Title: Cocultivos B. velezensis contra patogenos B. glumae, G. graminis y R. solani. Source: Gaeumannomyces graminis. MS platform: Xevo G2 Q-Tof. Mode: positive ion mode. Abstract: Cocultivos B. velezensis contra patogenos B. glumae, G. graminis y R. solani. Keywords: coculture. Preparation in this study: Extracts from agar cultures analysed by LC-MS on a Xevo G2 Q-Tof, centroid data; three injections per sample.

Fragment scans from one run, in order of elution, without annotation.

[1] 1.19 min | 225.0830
peak_mz = np.array([69.074, 77.042, 79.058, 80.063, 85.039, 86.099, 91.058, 95.085, 103.058, 105.035, 108.061, 113.032, 115.058, 120.052, 123.084, 131.053, 147.050, 151.081])
y = np.array([63, 339, 278, 76, 80, 115, 1000, 69, 145, 301, 123, 92, 100, 65, 114, 192, 169, 71])

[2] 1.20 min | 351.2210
peak_mz = np.array([115.069, 120.090, 134.107, 135.085, 136.064, 137.069, 145.110, 147.120, 152.067, 158.061, 167.071, 174.049, 179.077, 209.881, 221.130, 272.098, 275.166, 351.221])
y = np.array([187, 282, 260, 180, 602, 266, 373, 176, 243, 172, 275, 264, 194, 416, 183, 201, 194, 1000])

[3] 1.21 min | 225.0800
peak_mz = np.array([77.043, 79.057, 85.032, 91.057, 92.064, 93.073, 103.058, 105.037, 105.072, 108.061, 113.028, 115.058, 119.054, 120.058, 123.084, 131.053, 147.048, 148.054])
y = np.array([472, 113, 107, 1000, 112, 88, 129, 217, 82, 104, 145, 61, 165, 65, 74, 135, 232, 89])

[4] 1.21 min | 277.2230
peak_mz = np.array([67.057, 77.042, 79.058, 81.073, 91.057, 92.061, 93.073, 95.088, 105.074, 107.090, 109.106, 119.089, 121.104, 131.091, 132.907, 133.106, 133.916, 150.914])
y = np.array([199, 374, 485, 372, 1000, 186, 509, 409, 329, 255, 114, 141, 167, 155, 145, 116, 284, 155])

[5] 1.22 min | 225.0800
peak_mz = np.array([77.042, 79.058, 85.032, 91.057, 92.062, 103.059, 105.037, 105.073, 108.061, 113.028, 115.058, 119.052, 123.084, 131.053, 137.028, 147.047, 148.057, 151.083])
y = np.array([406, 102, 136, 1000, 68, 141, 209, 77, 54, 127, 62, 163, 73, 145, 58, 174, 47, 56])

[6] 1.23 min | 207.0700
peak_mz = np.array([77.044, 78.002, 78.986, 83.052, 84.961, 91.056, 95.092, 97.982, 98.062, 103.060, 106.963, 107.054, 117.074, 119.047, 121.078, 155.074, 165.068, 176.059])
y = np.array([596, 147, 185, 168, 277, 1000, 209, 140, 312, 247, 134, 312, 425, 229, 185, 182, 134, 264])

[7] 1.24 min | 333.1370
peak_mz = np.array([91.058, 106.075, 119.091, 120.084, 129.069, 132.089, 144.096, 157.105, 159.121, 169.104, 170.113, 172.088, 185.137, 187.117, 188.116, 235.079, 248.165, 302.173])
y = np.array([181, 102, 91, 141, 83, 81, 261, 96, 1000, 117, 172, 112, 128, 344, 115, 74, 116, 84])

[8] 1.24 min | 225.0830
peak_mz = np.array([77.042, 79.058, 85.032, 91.057, 92.063, 103.057, 105.037, 105.073, 108.060, 113.027, 115.057, 119.053, 120.061, 123.084, 131.053, 137.028, 147.048, 148.056])
y = np.array([433, 100, 124, 1000, 83, 163, 184, 66, 49, 136, 52, 138, 75, 78, 126, 40, 169, 61])

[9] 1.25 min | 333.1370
peak_mz = np.array([79.059, 91.058, 105.073, 117.075, 120.087, 128.063, 129.073, 144.098, 153.076, 157.100, 159.120, 170.114, 172.089, 174.128, 185.139, 187.119, 258.889, 302.179])
y = np.array([94, 208, 194, 158, 226, 139, 249, 399, 95, 97, 1000, 526, 101, 96, 261, 514, 94, 92])

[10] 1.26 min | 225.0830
peak_mz = np.array([77.042, 79.057, 85.032, 91.058, 92.063, 103.058, 105.038, 105.071, 108.060, 113.028, 115.058, 119.053, 120.059, 123.084, 131.053, 137.026, 147.049, 148.054])
y = np.array([376, 102, 130, 1000, 123, 111, 187, 79, 71, 92, 51, 133, 55, 56, 128, 63, 180, 61])

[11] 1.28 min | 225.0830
peak_mz = np.array([77.023, 77.042, 79.056, 85.031, 91.058, 92.062, 95.087, 103.057, 105.039, 105.076, 113.028, 119.052, 120.062, 123.084, 131.051, 137.031, 147.046, 148.054])
y = np.array([84, 434, 116, 279, 1000, 202, 74, 173, 141, 118, 97, 138, 120, 86, 136, 77, 202, 76])

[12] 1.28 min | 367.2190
peak_mz = np.array([91.057, 105.073, 119.087, 131.093, 132.903, 145.101, 153.072, 153.108, 158.106, 160.073, 160.117, 198.129, 211.107, 287.858, 315.188, 341.206, 355.217, 367.222])
y = np.array([210, 348, 243, 172, 143, 193, 138, 128, 243, 128, 203, 1000, 283, 180, 155, 155, 237, 250])

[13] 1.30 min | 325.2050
peak_mz = np.array([67.056, 86.102, 91.057, 97.077, 109.988, 116.059, 134.033, 143.084, 161.100, 168.082, 169.112, 172.079, 199.086, 209.880, 212.149, 227.889, 245.903, 263.910])
y = np.array([32, 32, 36, 34, 43, 45, 32, 84, 68, 162, 78, 54, 35, 1000, 122, 375, 115, 42])

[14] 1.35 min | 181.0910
peak_mz = np.array([65.042, 69.035, 77.042, 78.049, 79.058, 83.016, 83.053, 91.058, 92.062, 93.070, 103.057, 104.065, 105.072, 107.090, 115.057, 117.073, 163.082, 181.092])
y = np.array([96, 49, 543, 179, 144, 545, 55, 1000, 102, 50, 186, 162, 108, 54, 173, 58, 66, 58])

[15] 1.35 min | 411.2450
peak_mz = np.array([91.055, 95.052, 105.076, 108.087, 134.065, 149.117, 153.077, 185.078, 228.090, 236.173, 263.261, 291.191, 351.215, 352.227, 357.108, 361.147, 381.255, 411.239])
y = np.array([125, 80, 99, 239, 152, 130, 76, 89, 195, 101, 117, 99, 1000, 89, 88, 93, 91, 640])

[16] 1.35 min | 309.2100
peak_mz = np.array([77.043, 79.058, 81.073, 91.056, 93.071, 95.089, 105.073, 117.074, 119.089, 121.106, 131.088, 134.103, 135.110, 145.107, 209.879, 210.882, 211.878, 227.891])
y = np.array([67, 69, 72, 189, 146, 90, 132, 87, 98, 68, 92, 58, 68, 93, 1000, 390, 67, 393])

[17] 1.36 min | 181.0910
peak_mz = np.array([65.042, 77.042, 78.050, 79.057, 83.016, 91.057, 92.062, 93.069, 103.057, 104.065, 105.074, 107.050, 107.089, 111.083, 115.058, 116.063, 117.072, 163.078])
y = np.array([63, 519, 130, 115, 599, 1000, 97, 43, 170, 142, 64, 67, 73, 46, 182, 42, 47, 120])

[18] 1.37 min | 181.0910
peak_mz = np.array([65.042, 77.042, 78.043, 78.051, 79.056, 83.016, 83.053, 83.086, 91.057, 92.065, 103.056, 104.066, 105.073, 107.087, 115.058, 117.072, 154.076, 163.081])
y = np.array([127, 589, 37, 131, 121, 489, 57, 41, 1000, 117, 251, 98, 126, 87, 148, 44, 37, 145])

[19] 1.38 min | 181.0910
peak_mz = np.array([77.042, 78.049, 78.988, 79.057, 83.016, 90.046, 91.057, 92.059, 93.075, 103.057, 104.064, 107.059, 111.086, 115.058, 117.074, 138.074, 143.082, 163.082])
y = np.array([440, 148, 54, 214, 414, 45, 1000, 68, 48, 124, 72, 37, 37, 125, 47, 38, 49, 42])

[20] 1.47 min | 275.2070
peak_mz = np.array([79.057, 81.073, 91.059, 93.072, 103.059, 105.073, 107.089, 117.077, 119.091, 129.074, 131.089, 132.907, 133.917, 145.108, 147.119, 149.911, 150.917, 167.923])
y = np.array([232, 257, 1000, 214, 136, 752, 164, 303, 113, 161, 309, 206, 323, 136, 132, 310, 126, 136])

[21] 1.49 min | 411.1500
peak_mz = np.array([118.080, 119.093, 124.083, 143.097, 166.121, 167.059, 174.096, 175.143, 180.095, 187.995, 188.110, 198.049, 201.086, 208.136, 211.138, 223.015, 256.080, 260.127])
y = np.array([408, 417, 375, 375, 367, 408, 450, 500, 550, 333, 350, 325, 408, 500, 942, 442, 1000, 342])

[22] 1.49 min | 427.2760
peak_mz = np.array([105.037, 136.063, 136.081, 143.118, 149.028, 174.128, 185.066, 193.054, 234.024, 250.096, 269.106, 279.098, 291.117, 330.825, 341.072, 347.831, 348.215, 427.276])
y = np.array([72, 81, 229, 89, 283, 133, 75, 197, 76, 82, 81, 115, 186, 93, 104, 114, 98, 1000])

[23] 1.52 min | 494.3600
peak_mz = np.array([84.087, 105.062, 119.089, 143.087, 144.108, 158.097, 159.100, 162.121, 169.098, 236.154, 237.153, 240.116, 315.188, 391.208, 393.233])
y = np.array([30, 60, 35, 35, 128, 34, 42, 88, 38, 1000, 111, 37, 80, 36, 71])

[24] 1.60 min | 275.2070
peak_mz = np.array([77.041, 79.057, 81.073, 91.057, 93.073, 95.089, 103.058, 105.073, 107.089, 115.058, 117.073, 119.089, 121.104, 131.089, 133.105, 135.121, 145.105, 147.120])
y = np.array([234, 294, 222, 1000, 466, 183, 92, 693, 161, 70, 223, 238, 76, 144, 153, 68, 91, 60])

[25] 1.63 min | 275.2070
peak_mz = np.array([67.057, 77.042, 79.058, 81.073, 91.058, 93.074, 95.090, 103.057, 105.073, 107.089, 115.058, 117.074, 119.089, 121.105, 131.090, 133.105, 135.121, 145.105])
y = np.array([59, 247, 319, 196, 1000, 368, 111, 88, 704, 179, 89, 157, 239, 64, 117, 126, 81, 62])

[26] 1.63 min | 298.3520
peak_mz = np.array([85.104, 116.058, 117.057, 121.916, 123.911, 129.073, 134.001, 149.949, 149.963, 151.945, 156.179, 158.195, 159.199, 184.210, 186.227, 187.226, 201.227, 298.354])
y = np.array([13, 106, 22, 69, 38, 13, 16, 65, 11, 52, 33, 364, 27, 54, 368, 36, 15, 1000])

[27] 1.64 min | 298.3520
peak_mz = np.array([71.088, 81.076, 85.104, 88.024, 103.962, 116.056, 121.918, 123.914, 149.945, 151.942, 156.179, 158.194, 159.196, 169.105, 184.208, 186.226, 187.231, 298.354])
y = np.array([17, 15, 23, 16, 17, 61, 53, 30, 61, 33, 30, 338, 29, 18, 41, 362, 18, 1000])

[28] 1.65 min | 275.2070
peak_mz = np.array([77.042, 79.057, 81.073, 91.057, 92.059, 93.073, 95.089, 103.057, 105.073, 107.089, 115.058, 117.074, 119.089, 121.104, 131.089, 133.105, 145.106, 147.121])
y = np.array([229, 338, 164, 1000, 61, 339, 143, 86, 810, 149, 89, 146, 274, 59, 130, 175, 73, 69])

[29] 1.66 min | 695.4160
peak_mz = np.array([221.091, 237.085, 239.100, 251.101, 255.094, 331.164, 349.173, 351.185, 367.186, 368.189, 369.197, 385.198])
y = np.array([121, 127, 45, 178, 31, 77, 40, 39, 1000, 156, 91, 30])

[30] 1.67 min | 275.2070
peak_mz = np.array([77.041, 79.057, 81.073, 91.058, 93.073, 95.089, 103.057, 105.073, 107.051, 107.089, 115.058, 117.073, 119.089, 129.074, 131.090, 133.105, 133.915, 145.104])
y = np.array([287, 399, 198, 1000, 337, 164, 94, 972, 81, 177, 112, 231, 319, 79, 163, 136, 111, 116])
